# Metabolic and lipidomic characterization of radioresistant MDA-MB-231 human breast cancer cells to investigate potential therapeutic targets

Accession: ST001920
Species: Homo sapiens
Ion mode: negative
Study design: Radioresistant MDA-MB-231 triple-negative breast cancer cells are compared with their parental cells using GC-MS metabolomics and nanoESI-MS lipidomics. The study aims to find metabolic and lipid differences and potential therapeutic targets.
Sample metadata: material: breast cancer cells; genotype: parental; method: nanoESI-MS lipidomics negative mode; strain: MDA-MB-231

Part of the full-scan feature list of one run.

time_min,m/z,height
0.89,552.2,3.2e3
0.89,889.6,3.1e3
0.89,806.1,2.9e3
0.89,1086.3,2.6e3
0.89,810.9,2.6e3
0.89,1086.6,2.5e3
0.89,1089.0,2.4e3
0.89,592.2,4.5e3
0.89,550.1,4.4e3
0.89,510.3,4.0e3
0.89,834.5,3.8e3
0.89,569.1,3.0e3
0.89,613.5,3.0e3
0.89,804.6,2.7e3
0.89,758.2,4.7e3
0.89,759.2,4.2e3
0.89,791.5,3.1e3
0.90,606.9,5.7e3
0.90,911.6,2.8e3
0.90,634.2,2.6e3
0.90,784.1,4.7e3
0.90,810.1,4.3e3
0.90,789.5,5.8e3
0.90,578.2,4.7e3
0.90,807.0,4.6e3
0.90,776.6,3.5e3
0.90,831.4,3.3e3
0.90,567.7,2.7e3
0.90,581.8,2.5e3
0.90,766.5,2.3e3
0.90,816.5,3.0e3
0.90,1037.3,2.4e3
0.91,718.6,4.7e3
0.91,1065.4,2.9e3
0.91,577.2,2.6e3
0.91,581.1,3.6e3
0.91,722.6,2.8e3
0.91,551.3,3.9e3
0.91,593.4,3.7e3
0.91,1040.7,3.6e3
0.91,834.0,3.2e3
0.91,1068.8,2.9e3
0.91,640.1,2.9e3
0.91,1060.4,2.9e3
0.91,557.2,5.1e3
0.91,630.9,3.5e3
0.91,883.5,3.1e3
0.91,759.4,5.1e3
0.91,510.0,4.0e3
0.91,597.2,3.0e3
0.91,812.5,2.5e3
0.92,539.2,6.2e3
0.92,511.2,5.6e3
0.92,748.6,4.6e3
0.92,805.4,4.4e3
0.92,607.4,3.9e3
0.92,1067.5,3.1e3
0.92,836.1,3.1e3
0.92,577.9,4.3e3
0.92,579.2,3.2e3
0.92,844.4,2.9e3
0.92,1012.5,2.7e3
0.92,1038.4,2.7e3
0.92,677.0,2.4e3
0.92,579.6,2.4e3
0.92,593.9,6.3e3
0.92,886.7,5.9e3
0.92,587.7,5.3e3
0.92,556.9,4.8e3
0.92,888.7,4.1e3
0.92,1068.1,3.8e3
0.92,633.3,3.0e3
0.92,568.2,5.4e3
0.92,836.7,5.0e3
0.92,617.0,3.0e3
0.92,816.3,2.7e3
0.92,745.6,2.7e3
0.92,634.0,2.6e3
0.92,558.5,6.1e3
0.92,610.0,5.8e3
0.92,566.6,4.1e3
0.92,632.9,3.2e3
0.93,748.6,5.8e3
0.93,567.8,3.1e3
0.93,747.1,2.9e3
0.93,913.5,2.8e3
0.93,538.3,5.5e3
0.93,596.2,5.4e3
0.93,539.9,3.6e3
0.93,862.5,3.2e3
0.93,606.3,3.0e3
0.93,1038.1,2.9e3
0.93,832.4,2.9e3
0.93,872.6,2.6e3
0.93,802.5,2.5e3
0.93,642.2,2.4e3
0.93,777.6,2.4e3
0.93,595.8,3.5e3
0.93,716.7,2.7e3
0.93,575.6,2.6e3
0.93,534.4,5.2e3
0.93,807.3,4.4e3
0.93,592.6,2.3e3
0.94,886.6,6.0e3
0.94,589.7,2.8e3
0.94,1042.1,2.7e3
0.94,550.1,3.6e3
0.94,819.5,3.5e3
0.94,859.5,2.8e3
0.94,538.9,6.1e3
0.94,567.0,4.4e3
0.94,590.1,3.8e3
0.94,593.1,3.1e3
0.94,599.9,2.8e3
0.94,814.2,2.4e3
0.94,507.0,2.4e3
0.94,608.0,5.6e3
0.94,595.2,5.4e3
0.94,612.8,3.3e3
0.94,820.4,3.1e3
0.94,862.7,2.7e3
0.94,745.5,2.6e3
0.94,609.8,5.0e3
0.94,783.6,3.8e3
0.94,1043.8,3.0e3
0.94,1014.5,2.6e3
0.95,835.6,5.9e3
0.95,534.0,3.9e3
0.95,630.8,3.6e3
0.95,806.4,3.4e3
0.95,816.5,2.7e3
0.95,512.0,2.5e3
0.95,617.8,2.4e3
0.95,583.6,4.7e3
0.95,596.7,4.1e3
0.95,558.1,4.0e3
0.95,776.5,3.4e3
0.95,837.5,3.1e3
0.95,1065.1,2.7e3
0.95,1012.7,2.7e3
0.95,533.1,2.6e3
0.95,598.3,2.4e3
0.95,557.3,3.7e3
0.95,775.6,3.5e3
0.95,1040.4,3.3e3
0.95,1042.7,3.3e3
0.95,844.5,3.1e3
0.95,762.6,2.8e3
0.95,888.6,4.4e3
0.95,589.1,4.2e3
0.95,551.1,3.6e3
0.95,1063.5,2.9e3
0.95,622.3,2.4e3
0.95,884.5,2.4e3
0.95,580.1,3.8e3
0.95,589.4,3.6e3
0.95,757.6,3.3e3
0.95,1039.3,2.9e3
0.95,631.1,2.8e3
0.95,773.7,2.7e3
0.96,556.9,5.3e3
0.96,560.0,4.8e3
0.96,805.5,4.1e3
0.96,831.6,3.8e3
0.96,719.8,3.3e3
0.96,791.7,2.7e3
0.96,1088.4,2.7e3
0.96,863.6,5.9e3
0.96,789.6,5.4e3
0.96,836.4,4.8e3
0.96,809.0,4.0e3
0.96,833.7,3.8e3
0.96,883.6,3.5e3
0.96,774.6,3.4e3
0.96,804.4,3.5e3
0.96,792.5,3.2e3
0.96,539.7,2.7e3
0.96,911.6,2.5e3
0.96,818.6,5.0e3
0.96,1066.5,3.8e3
0.96,632.1,3.2e3
0.96,719.6,2.8e3
0.96,865.6,2.7e3
0.96,764.6,2.3e3
0.97,584.0,6.1e3
0.97,836.8,3.2e3
0.97,549.8,2.6e3
0.97,816.4,2.6e3
0.97,1089.2,2.6e3
0.97,859.5,2.4e3
0.97,1086.6,2.4e3
0.97,509.1,6.4e3
0.97,807.2,4.3e3
0.97,591.0,3.8e3
0.97,609.3,5.7e3
0.97,613.0,5.6e3
0.97,722.5,2.9e3
0.97,1043.4,2.7e3
0.97,581.6,2.7e3
0.97,580.4,3.2e3
